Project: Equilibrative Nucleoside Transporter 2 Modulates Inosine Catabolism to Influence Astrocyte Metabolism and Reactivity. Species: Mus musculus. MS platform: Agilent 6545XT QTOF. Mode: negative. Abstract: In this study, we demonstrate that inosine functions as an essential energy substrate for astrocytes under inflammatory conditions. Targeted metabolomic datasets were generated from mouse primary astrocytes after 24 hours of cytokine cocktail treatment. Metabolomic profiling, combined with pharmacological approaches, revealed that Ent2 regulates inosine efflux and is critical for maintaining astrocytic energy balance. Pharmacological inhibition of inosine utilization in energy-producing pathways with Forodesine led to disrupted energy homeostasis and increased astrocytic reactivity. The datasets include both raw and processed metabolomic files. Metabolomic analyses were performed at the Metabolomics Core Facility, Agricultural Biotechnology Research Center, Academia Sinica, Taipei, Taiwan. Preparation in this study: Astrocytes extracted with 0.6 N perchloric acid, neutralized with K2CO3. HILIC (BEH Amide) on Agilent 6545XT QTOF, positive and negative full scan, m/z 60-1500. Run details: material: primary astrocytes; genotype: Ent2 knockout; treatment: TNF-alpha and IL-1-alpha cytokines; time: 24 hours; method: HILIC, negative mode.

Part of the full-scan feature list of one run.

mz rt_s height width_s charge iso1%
421.1 317 8.4e2 2 - -
291.1 317 5.8e2 2 - -
146.0 317 4.0e3 6 - -
63.0 317 7.6e2 3 - -
524.1 318 3.1e3 2 1 18
77.0 318 1.2e3 12 - -
85.0 319 1.0e4 3 - -
129.0 319 1.2e3 3 - -
111.0 319 6.4e2 3 - -
173.0 319 1.1e3 6 - -
445.1 320 2.9e3 3 - -
347.0 321 2.3e4 3 1 8
385.0 322 1.1e3 3 - -
369.0 322 6.0e2 3 - -
141.0 323 4.7e2 5 - -
121.0 323 2.1e3 10 - -
154.9 323 1.3e3 5 - -
194.9 324 6.8e2 3 - -
165.0 324 6.6e2 6 - -
289.1 324 6.6e2 3 - -
154.0 324 6.4e2 4 - -
259.0 324 6.5e2 10 - -
229.0 324 5.4e2 3 - -
87.0 324 5.0e2 10 - -
196.9 326 6.7e2 11 - -
194.9 327 1.8e4 5 - -
176.9 327 8.1e3 5 - -
232.9 327 1.2e3 7 - -
216.9 327 8.8e2 8 - -
428.9 327 8.0e2 6 - -
296.9 327 7.5e2 3 - -
199.0 327 6.2e2 5 - -
412.9 327 4.8e2 5 - -
512.8 327 4.3e2 4 - -
79.0 327 4.6e5 9 1 0
97.0 327 1.5e5 5 - -
236.9 327 4.6e3 3 - -
292.9 327 4.0e3 7 - -
63.0 327 3.5e3 7 - -
278.9 327 3.2e3 4 - -
174.9 327 1.4e3 5 - -
414.8 327 1.3e3 4 - -
390.9 327 1.2e3 5 - -
156.9 327 1.1e3 4 - -
334.9 327 1.1e3 4 - -
330.9 327 9.0e2 7 - -
314.9 327 7.0e2 6 - -
158.9 327 6.6e2 5 - -
488.9 327 5.8e2 3 - -
314.9 327 4.7e2 5 - -
254.9 328 1.2e3 4 - -
99.0 328 6.7e2 7 - -
234.9 328 5.2e2 5 - -
259.0 328 7.7e2 4 - -
354.1 329 2.4e3 3 - -
250.0 329 8.4e2 3 - -
129.0 329 8.1e2 3 - -
85.0 329 7.9e2 3 - -
426.0 330 2.4e4 3 1 8
524.0 330 6.7e2 3 - -
178.9 330 1.4e3 6 - -
322.0 331 1.4e3 3 - -
140.0 333 7.5e3 4 - -
238.0 333 8.0e2 5 - -
167.0 334 3.0e3 3 - -
185.0 335 1.2e3 3 - -
338.1 338 2.4e3 3 - -
101.0 338 1.3e3 3 - -
117.0 338 8.5e2 3 - -
73.0 338 6.1e2 3 - -
73.0 338 9.2e2 4 - -
192.0 341 1.3e3 15 - -
111.0 342 1.6e4 14 - -
337.0 342 1.4e3 13 - -
191.0 342 2.5e4 14 - -
85.0 342 1.3e4 8 - -
129.0 342 3.9e3 14 - -
147.0 342 2.5e3 10 - -
425.1 342 4.8e2 3 - -
726.2 343 2.3e3 3 1 24
103.0 343 9.6e2 7 - -
67.0 343 4.5e2 13 - -
87.0 343 2.2e4 14 1 3
362.6 343 2.1e3 3 1 19
363.1 343 7.5e2 2 - -
168.0 344 5.9e3 6 - -
403.0 344 1.8e3 3 - -
59.0 344 5.0e2 14 - -
123.0 344 6.1e2 6 - -
280.0 344 4.3e2 4 - -
112.0 345 8.0e2 14 - -
242.1 345 1.1e3 6 - -
86.0 345 6.3e2 13 - -
294.0 348 7.3e2 15 - -
295.0 349 2.8e3 14 - -
78.0 351 4.3e2 11 - -
173.0 352 4.1e2 16 - -
592.1 353 9.8e2 2 - -
506.0 354 8.8e4 4 1 6
543.9 354 1.6e3 7 - -
426.0 354 1.3e3 6 - -
201.0 354 6.4e2 7 - -
134.0 354 4.9e2 6 - -
517.0 354 4.4e2 4 - -
528.0 355 1.5e3 6 - -
588.0 355 1.2e3 5 1 24
158.9 355 4.4e2 4 - -
579.0 356 2.0e3 3 - -
320.1 358 8.9e3 3 1 9
302.1 358 5.7e3 3 1 11
240.1 358 2.6e3 3 - -
110.0 358 1.5e3 4 - -
216.1 358 9.6e2 3 - -
86.0 358 4.4e2 8 - -
273.0 360 5.6e2 6 - -
442.0 364 1.6e3 4 - -
259.0 365 8.1e2 2 - -
436.1 365 1.7e3 3 - -
141.0 366 5.2e2 8 - -
194.9 367 7.5e2 11 - -
59.0 367 4.8e2 14 - -
116.9 367 4.5e2 11 - -
165.0 367 5.1e2 13 - -
173.0 368 1.1e3 8 - -
154.9 368 9.9e2 6 - -
176.9 368 4.8e2 13 - -
190.0 369 1.5e3 15 - -
435.1 370 5.2e2 12 - -
174.9 370 7.8e2 2 - -
452.1 370 7.5e2 2 - -
504.9 370 7.0e2 3 - -
520.9 370 6.8e2 3 - -
483.0 371 1.3e4 3 1 7
403.0 371 5.0e2 3 - -
403.6 372 1.1e3 4 - -
742.1 372 4.2e2 2 - -
611.1 374 6.5e4 4 1 14
305.1 374 3.7e3 4 - -
272.1 374 1.8e3 4 - -
306.1 374 1.5e3 5 - -
304.1 374 1.1e3 4 - -
667.1 374 1.1e3 3 - -
649.1 374 1.1e3 6 1 27
305.6 374 9.1e2 4 - -
669.1 374 5.7e2 3 - -
633.1 374 1.1e3 5 1 25
128.0 374 5.1e2 5 - -
482.0 382 2.4e3 4 - -
145.1 382 1.1e3 9 - -
100.9 383 3.6e3 80 - -
535.6 383 4.9e2 2 - -
535.1 383 8.6e2 3 - -
79.0 385 4.8e3 2 - -
85.0 388 2.9e3 22 - -
79.0 389 5.7e3 5 - -
522.0 389 3.7e3 5 1 11
295.0 389 1.1e3 8 - -
435.1 390 6.2e2 8 - -
174.9 390 4.9e2 5 - -
176.9 395 7.0e2 78 - -
216.1 397 5.8e2 6 - -
79.0 399 3.6e3 2 - -
159.1 402 4.5e2 5 - -
85.0 406 9.4e2 2 - -
85.0 409 9.6e2 6 - -
79.0 412 2.7e3 4 - -
155.9 416 4.6e2 54 - -
121.0 417 2.2e3 218 - -
85.0 422 8.2e2 5 - -
79.0 423 2.3e3 4 - -
66.0 425 4.6e2 25 - -
79.0 428 2.1e3 5 - -
62.0 430 6.0e2 61 - -
85.0 431 9.4e2 8 - -
79.0 433 2.0e3 4 - -
174.0 434 5.5e2 55 - -
175.0 435 4.3e2 60 - -
85.0 436 8.5e2 6 - -
179.0 436 4.3e2 24 - -
77.0 439 1.2e3 324 - -
79.0 442 1.9e3 4 - -
116.9 444 6.4e2 79 - -
79.0 445 1.7e3 3 - -
194.9 445 1.3e3 78 - -
232.9 445 9.5e2 45 - -
165.0 447 8.0e2 140 - -
79.0 448 1.6e3 4 - -
234.0 450 6.9e2 62 - -
255.2 451 4.2e2 201 - -
197.0 453 1.4e3 70 - -
435.1 453 5.9e2 19 - -
1239.9 457 5.7e2 3 - -
1239.6 457 5.3e2 3 - -
991.7 457 4.3e2 2 - -
1239.4 457 4.1e2 3 - -
66.0 461 4.5e2 57 - -
156.9 462 4.2e2 5 - -
79.0 463 1.3e3 4 - -
79.0 467 1.3e3 5 - -
259.6 467 4.7e2 10 - -
